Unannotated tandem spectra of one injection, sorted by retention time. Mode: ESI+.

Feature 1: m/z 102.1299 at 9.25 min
87.021; 54,
87.087; 32,
90.003; 62,
95.031; 45,
97.029; 100,
97.054; 22

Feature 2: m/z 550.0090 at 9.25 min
74.937; 20,
90.949; 25,
95.016; 23,
115.963; 52,
133.972; 100,
147.950; 18,
151.984; 25,
173.993; 23,
203.968; 22,
246.919; 15,
247.934; 50,
265.944; 18,
319.940; 19,
431.945; 25,
433.939; 35,
526.992; 41,
537.006; 22,
545.959; 16

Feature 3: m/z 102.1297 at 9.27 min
79.020; 30,
84.961; 10,
85.026; 30,
87.020; 28,
88.025; 100,
92.986; 19,
97.029; 45,
100.009; 27

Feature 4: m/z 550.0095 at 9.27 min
74.936; 34,
90.948; 34,
95.010; 17,
108.957; 38,
113.963; 23,
115.962; 80,
133.972; 100,
149.986; 37,
151.982; 82,
245.935; 23,
246.928; 29,
247.934; 28,
299.929; 30,
319.940; 16,
321.928; 20,
364.849; 20,
526.992; 45,
545.954; 19

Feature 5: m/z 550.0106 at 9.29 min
90.016; 25,
90.951; 60,
108.960; 19,
115.965; 38,
133.972; 89,
151.983; 72,
153.990; 19,
175.987; 19,
184.965; 21,
210.920; 23,
246.924; 28,
247.932; 19,
265.945; 35,
320.930; 23,
321.930; 32,
470.990; 21,
526.994; 100,
543.961; 22

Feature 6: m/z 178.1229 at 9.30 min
74.980; 32,
84.962; 17,
88.955; 24,
91.056; 100,
94.042; 14,
96.044; 15,
98.956; 15,
102.951; 17,
108.956; 16,
112.910; 18,
113.967; 16,
119.050; 15,
130.983; 14,
131.004; 14,
148.088; 17,
149.013; 15,
163.030; 20,
178.126; 35

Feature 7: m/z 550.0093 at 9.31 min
74.935; 29,
90.951; 45,
113.966; 19,
115.964; 34,
119.956; 17,
123.996; 14,
133.972; 100,
134.975; 17,
151.981; 61,
245.937; 15,
247.930; 44,
256.968; 17,
299.926; 18,
321.930; 39,
331.225; 24,
485.748; 16,
526.986; 36,
527.993; 21

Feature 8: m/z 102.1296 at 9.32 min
78.018; 33,
79.020; 13,
84.083; 35,
88.026; 100,
97.029; 98,
102.133; 29

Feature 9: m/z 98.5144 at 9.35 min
87.007; 100,
90.864; 4,
90.949; 73,
96.011; 33

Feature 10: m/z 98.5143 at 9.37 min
84.005; 7,
87.007; 50,
88.957; 9,
90.947; 23,
94.014; 7,
95.014; 5,
96.011; 100,
97.014; 8

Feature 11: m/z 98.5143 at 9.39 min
86.982; 14,
87.006; 86,
88.008; 8,
89.952; 8,
90.950; 72,
96.011; 100

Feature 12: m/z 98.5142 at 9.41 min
79.009; 7,
84.008; 8,
85.006; 9,
87.004; 28,
88.003; 10,
88.954; 6,
89.957; 7,
90.949; 56,
95.012; 8,
96.012; 100

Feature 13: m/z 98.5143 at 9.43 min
75.997; 9,
84.004; 4,
87.008; 100,
88.954; 10,
88.996; 14,
90.950; 66,
93.026; 16,
94.047; 6,
96.012; 95

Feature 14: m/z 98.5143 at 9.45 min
76.997; 9,
78.937; 9,
84.005; 17,
87.005; 69,
90.949; 38,
91.950; 5,
95.015; 8,
96.011; 100

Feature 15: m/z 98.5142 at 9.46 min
82.064; 7,
84.006; 14,
87.007; 55,
87.061; 13,
90.949; 63,
91.096; 15,
93.009; 11,
95.014; 34,
96.011; 100

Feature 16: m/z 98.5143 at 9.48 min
74.957; 6,
80.976; 6,
80.994; 8,
84.005; 9,
87.007; 71,
88.953; 5,
90.951; 4,
96.012; 100

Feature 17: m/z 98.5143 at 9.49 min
80.976; 9,
84.004; 9,
86.009; 23,
87.007; 66,
90.947; 50,
96.012; 100

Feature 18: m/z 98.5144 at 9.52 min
86.009; 16,
87.008; 83,
88.955; 27,
90.949; 86,
95.013; 22,
96.012; 100

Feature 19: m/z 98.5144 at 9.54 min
85.024; 8,
86.012; 11,
87.008; 17,
88.953; 5,
90.951; 44,
93.010; 18,
95.015; 8,
96.011; 100

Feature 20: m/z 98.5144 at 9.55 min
82.069; 12,
87.003; 9,
88.009; 14,
88.954; 8,
90.949; 28,
95.015; 31,
95.034; 5,
95.923; 11,
96.011; 100,
96.041; 8,
96.081; 3

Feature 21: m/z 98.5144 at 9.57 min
78.002; 17,
83.087; 22,
84.951; 10,
87.005; 87,
90.951; 69,
95.012; 15,
96.011; 100

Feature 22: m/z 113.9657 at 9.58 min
77.009; 4,
90.949; 95,
91.027; 4,
91.948; 3,
100.026; 3,
100.945; 11,
108.926; 3,
108.960; 100

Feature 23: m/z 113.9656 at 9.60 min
90.950; 100,
91.953; 2,
100.943; 7,
108.960; 45,
113.965; 3

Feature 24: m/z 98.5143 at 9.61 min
84.005; 57,
86.878; 12,
87.006; 100,
88.954; 25,
90.949; 76,
91.949; 18,
96.011; 61

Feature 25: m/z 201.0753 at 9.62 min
86.027; 10,
90.949; 100,
97.972; 12,
105.935; 15,
108.956; 13,
114.973; 27,
115.979; 9,
117.065; 11,
123.945; 10,
125.962; 13,
126.970; 9,
131.977; 25,
135.946; 16,
146.960; 21,
153.957; 24,
172.955; 9,
194.994; 10,
201.073; 40

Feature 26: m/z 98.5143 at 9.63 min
80.048; 44,
82.030; 37,
84.006; 51,
90.952; 100,
96.011; 87

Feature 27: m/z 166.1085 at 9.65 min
81.071; 7,
84.963; 100,
90.904; 9,
93.024; 14,
95.012; 11,
97.066; 11,
102.975; 32,
108.049; 9,
116.970; 13,
120.980; 16,
125.023; 10,
131.981; 10,
138.992; 9,
140.046; 14,
143.000; 8,
148.091; 12,
150.127; 5

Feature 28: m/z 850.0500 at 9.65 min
245.936; 17,
248.932; 4,
254.972; 8,
266.922; 4,
299.929; 5,
319.938; 5,
357.950; 5,
411.945; 8,
469.961; 6,
523.971; 5,
543.960; 7,
563.982; 7,
655.974; 6,
675.985; 10,
676.980; 6,
807.999; 100,
809.000; 18,
850.052; 7

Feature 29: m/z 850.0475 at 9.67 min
175.990; 8,
245.938; 10,
254.969; 4,
257.943; 5,
259.947; 4,
317.947; 5,
339.937; 4,
359.946; 5,
451.948; 6,
543.960; 7,
563.971; 5,
655.986; 5,
675.975; 14,
676.980; 5,
693.989; 7,
808.001; 100,
809.010; 12,
850.045; 7

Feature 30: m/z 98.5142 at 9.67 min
87.002; 38,
90.952; 15,
96.011; 100

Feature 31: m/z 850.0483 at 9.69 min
155.985; 8,
234.967; 18,
245.944; 11,
246.923; 14,
247.933; 11,
299.925; 21,
319.932; 13,
320.920; 12,
324.938; 8,
431.946; 10,
451.948; 10,
460.990; 8,
543.952; 20,
563.968; 18,
675.992; 18,
808.002; 100,
808.998; 21,
850.044; 14

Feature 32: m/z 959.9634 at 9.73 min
106.970; 12,
172.155; 15,
200.005; 23,
211.145; 12,
362.931; 17,
375.919; 13,
404.496; 16,
407.011; 15,
451.811; 15,
484.898; 14,
690.555; 14,
713.991; 30,
716.016; 15,
748.477; 14,
825.971; 17,
865.817; 15,
957.996; 100,
959.977; 20

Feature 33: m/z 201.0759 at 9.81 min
90.950; 100,
91.008; 14,
95.086; 14,
108.961; 97,
114.973; 47,
115.961; 15,
125.963; 80,
126.963; 17,
128.952; 60,
131.976; 31,
132.962; 47,
135.943; 15,
136.950; 17,
146.963; 47,
153.959; 53,
162.020; 15,
165.033; 21,
176.982; 22

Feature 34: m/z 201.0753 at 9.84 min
89.939; 25,
90.950; 94,
107.950; 27,
108.959; 83,
114.975; 73,
115.980; 21,
117.071; 17,
117.937; 28,
125.961; 100,
128.954; 44,
130.011; 19,
133.970; 22,
135.947; 32,
136.956; 19,
146.965; 61,
149.991; 34,
153.960; 53,
183.021; 15

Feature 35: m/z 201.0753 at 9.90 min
79.000; 17,
89.945; 28,
90.951; 100,
100.942; 24,
105.936; 29,
107.950; 28,
108.962; 60,
114.973; 86,
117.939; 26,
128.953; 60,
131.977; 42,
132.991; 17,
133.971; 34,
135.949; 38,
136.953; 19,
146.965; 83,
157.091; 19,
176.975; 66

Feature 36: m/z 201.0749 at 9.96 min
90.949; 100,
107.952; 22,
108.959; 13,
114.975; 14,
117.938; 16,
124.969; 20,
125.964; 55,
128.952; 50,
131.977; 35,
132.965; 19,
133.993; 16,
135.951; 53,
146.963; 40,
148.980; 16,
153.958; 41,
158.968; 28,
184.033; 14,
194.990; 13

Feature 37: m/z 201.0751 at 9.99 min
78.997; 10,
90.950; 100,
107.950; 16,
108.960; 37,
114.972; 20,
115.986; 11,
116.970; 9,
124.966; 9,
125.964; 29,
128.954; 27,
130.967; 8,
131.980; 21,
133.970; 12,
135.945; 20,
146.965; 29,
153.959; 27,
155.963; 9,
160.973; 11

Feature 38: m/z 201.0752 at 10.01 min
90.950; 90,
100.947; 10,
107.954; 28,
107.980; 12,
108.960; 100,
113.962; 16,
114.972; 68,
115.981; 10,
117.938; 27,
125.964; 70,
128.952; 34,
131.975; 16,
135.948; 23,
143.976; 10,
146.960; 19,
148.976; 16,
153.958; 49,
176.981; 14

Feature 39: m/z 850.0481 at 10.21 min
148.968; 5,
175.993; 6,
245.936; 16,
246.910; 4,
266.923; 7,
299.930; 5,
358.939; 4,
429.951; 4,
523.943; 5,
536.727; 4,
543.965; 7,
563.961; 7,
675.980; 18,
676.980; 4,
693.983; 4,
808.001; 100,
809.000; 12,
850.049; 13

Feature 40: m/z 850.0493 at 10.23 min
101.991; 6,
175.990; 16,
183.958; 6,
243.941; 7,
245.939; 23,
246.923; 6,
256.966; 6,
292.921; 5,
299.925; 6,
359.944; 7,
451.949; 6,
543.949; 11,
563.966; 11,
675.981; 20,
676.981; 6,
807.999; 100,
809.004; 14,
850.057; 12

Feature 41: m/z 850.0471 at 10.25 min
175.987; 6,
225.927; 5,
256.966; 8,
263.943; 6,
317.936; 6,
319.937; 10,
411.938; 6,
432.945; 6,
543.961; 8,
563.968; 9,
583.968; 6,
655.966; 5,
675.995; 8,
695.994; 6,
808.000; 100,
809.006; 22,
810.011; 7,
850.056; 12

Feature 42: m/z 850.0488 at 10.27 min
175.992; 7,
245.939; 18,
254.970; 8,
266.933; 9,
291.939; 7,
297.937; 5,
299.933; 7,
319.943; 8,
339.943; 7,
357.951; 5,
431.947; 7,
451.959; 8,
563.976; 11,
675.984; 13,
676.982; 6,
808.002; 100,
809.004; 22,
850.048; 8

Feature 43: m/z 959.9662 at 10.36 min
84.084; 15,
110.076; 14,
185.952; 11,
268.919; 10,
288.961; 10,
339.948; 14,
447.941; 10,
462.832; 14,
486.218; 11,
510.339; 14,
523.963; 11,
539.919; 10,
561.666; 10,
587.195; 14,
626.650; 10,
666.688; 11,
824.091; 10,
958.000; 100

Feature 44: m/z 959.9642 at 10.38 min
95.011; 13,
266.939; 19,
302.973; 13,
314.163; 15,
335.911; 24,
365.005; 11,
405.939; 12,
498.496; 15,
508.947; 12,
539.948; 12,
572.124; 15,
610.654; 16,
698.253; 12,
713.961; 11,
728.645; 14,
825.966; 22,
957.996; 100,
959.954; 44

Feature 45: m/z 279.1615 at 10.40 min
80.994; 13,
86.942; 13,
98.062; 12,
102.954; 16,
107.089; 14,
118.981; 13,
121.032; 38,
138.990; 12,
149.023; 100,
155.024; 12,
169.921; 13,
182.045; 26,
186.938; 22,
201.929; 34,
203.940; 27,
205.004; 17,
219.933; 23,
225.058; 14

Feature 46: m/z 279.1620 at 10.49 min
84.965; 14,
87.961; 16,
88.029; 14,
91.054; 16,
121.036; 29,
133.918; 16,
149.027; 100,
150.029; 39,
165.057; 16,
169.935; 20,
171.985; 17,
173.119; 16,
186.927; 16,
203.939; 19,
204.949; 24,
226.959; 14,
228.906; 17,
272.926; 13

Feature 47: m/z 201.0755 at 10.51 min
84.046; 16,
90.948; 100,
97.973; 15,
108.957; 19,
116.932; 14,
116.964; 13,
117.945; 14,
125.963; 58,
126.973; 27,
128.950; 25,
133.976; 15,
135.946; 22,
146.963; 33,
148.952; 15,
151.983; 24,
153.956; 31,
159.969; 25,
176.984; 20

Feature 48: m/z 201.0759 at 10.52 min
85.068; 20,
87.035; 22,
90.949; 100,
95.975; 18,
107.952; 42,
108.959; 80,
114.975; 51,
115.963; 17,
125.962; 85,
128.953; 59,
132.964; 20,
133.971; 19,
135.946; 46,
146.968; 31,
148.981; 22,
158.966; 22,
161.003; 15,
171.973; 15

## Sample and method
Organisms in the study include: Mus musculus, Trypanosoma cruzi
Mass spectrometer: maXis
Project: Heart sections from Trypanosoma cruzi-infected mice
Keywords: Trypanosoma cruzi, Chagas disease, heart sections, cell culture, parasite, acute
